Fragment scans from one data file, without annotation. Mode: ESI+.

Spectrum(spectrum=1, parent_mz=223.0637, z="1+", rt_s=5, msms=[(52.9029, 10), (57.0706, 11), (59.0533, 10), (71.9862, 11), (84.9603, 37), (97.1287, 14), (98.9560, 12), (123.0808, 12), (138.0071, 13), (163.0731, 19), (165.1278, 14), (191.1047, 20), (203.0376, 13), (223.0641, 100)])

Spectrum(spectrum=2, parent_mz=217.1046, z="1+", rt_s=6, msms=[(62.9572, 2), (80.9486, 11), (84.9604, 5), (90.9771, 5), (111.0445, 3), (134.1676, 2), (139.0688, 2), (148.8946, 2), (155.0704, 5), (158.9476, 17), (217.1049, 100)])

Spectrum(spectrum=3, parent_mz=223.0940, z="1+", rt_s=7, msms=[(84.9603, 10), (93.0230, 5), (97.0654, 4), (97.9967, 5), (123.0808, 5), (125.0213, 7), (127.9843, 5), (138.1069, 5), (191.1049, 6), (223.0944, 100)])

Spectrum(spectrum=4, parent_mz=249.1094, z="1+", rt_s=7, msms=[(64.8996, 5), (84.9603, 12), (119.8891, 6), (126.1546, 7), (151.0758, 6), (151.8036, 6), (179.9585, 5), (191.0680, 18), (203.1045, 16), (231.0992, 8), (249.1100, 100)])

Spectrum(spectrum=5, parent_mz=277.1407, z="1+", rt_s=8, msms=[(57.0707, 5), (66.9297, 4), (69.9662, 3), (90.9773, 4), (119.9573, 4), (123.0812, 5), (141.0486, 4), (150.0108, 4), (192.0862, 4), (193.8627, 5), (194.2450, 4), (221.1181, 6), (262.9295, 12), (263.1975, 4), (277.1414, 100)])

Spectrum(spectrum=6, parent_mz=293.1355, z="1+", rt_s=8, msms=[(52.9155, 4), (71.8827, 4), (90.9772, 6), (123.0420, 7), (216.9392, 4), (230.0486, 4), (235.0945, 7), (243.7405, 4), (275.1252, 5), (293.1360, 100)])

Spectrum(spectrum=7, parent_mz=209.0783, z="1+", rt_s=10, msms=[(57.0707, 5), (84.9602, 3), (92.8740, 3), (95.0862, 3), (121.1015, 7), (123.0806, 5), (134.8633, 4), (135.0807, 4), (135.1172, 5), (149.0598, 6), (149.0966, 4), (151.0754, 5), (153.0910, 6), (191.1443, 3), (192.0422, 3), (209.0786, 100)])

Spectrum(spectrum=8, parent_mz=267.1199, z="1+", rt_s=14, msms=[(57.0708, 5), (119.0440, 6), (123.0419, 13), (159.0259, 5), (166.9360, 5), (167.2032, 5), (179.1048, 9), (209.0788, 20), (232.0279, 6), (267.1204, 100)])

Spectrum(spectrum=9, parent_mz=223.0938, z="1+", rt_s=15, msms=[(50.0693, 3), (57.0706, 3), (58.0142, 3), (63.9928, 3), (66.9769, 3), (73.9653, 3), (84.9604, 5), (99.9252, 3), (111.9153, 4), (125.0211, 8), (159.1171, 6), (165.0894, 6), (210.9984, 4), (223.0943, 100)])

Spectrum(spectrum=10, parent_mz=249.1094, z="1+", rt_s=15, msms=[(81.0353, 5), (84.0818, 6), (84.9604, 6), (85.9065, 4), (113.0271, 5), (165.0917, 5), (178.9347, 6), (191.0684, 7), (203.1044, 12), (249.1098, 100)])

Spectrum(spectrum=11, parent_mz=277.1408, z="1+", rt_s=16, msms=[(52.0269, 4), (97.0904, 4), (158.8922, 4), (161.0958, 5), (262.9288, 14), (273.8495, 5), (277.1412, 100)])

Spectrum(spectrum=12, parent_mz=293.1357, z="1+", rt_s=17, msms=[(55.9767, 4), (97.9066, 6), (114.0124, 6), (153.8820, 6), (157.8305, 5), (166.0320, 6), (170.0394, 5), (171.8766, 5), (216.2361, 5), (233.1159, 5), (235.0942, 13), (266.9100, 5), (293.1362, 100)])

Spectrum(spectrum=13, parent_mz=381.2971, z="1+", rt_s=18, msms=[(53.9146, 6), (61.0572, 6), (90.9790, 7), (110.8518, 7), (176.9588, 6), (183.9518, 6), (184.8377, 6), (204.9048, 8), (340.0089, 8), (357.3372, 7), (381.2976, 100)])

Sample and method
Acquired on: Q Exactive
Preparation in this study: Chemical standards in 96-well plate, positive mode MS/MS on a Q Exactive.
Method: positive mode, Q Exactive
Run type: standard
Project: MSMS-Chooser - GNPS00003
Keywords: GNPS, Chemical Standards, MSMS-Chooser
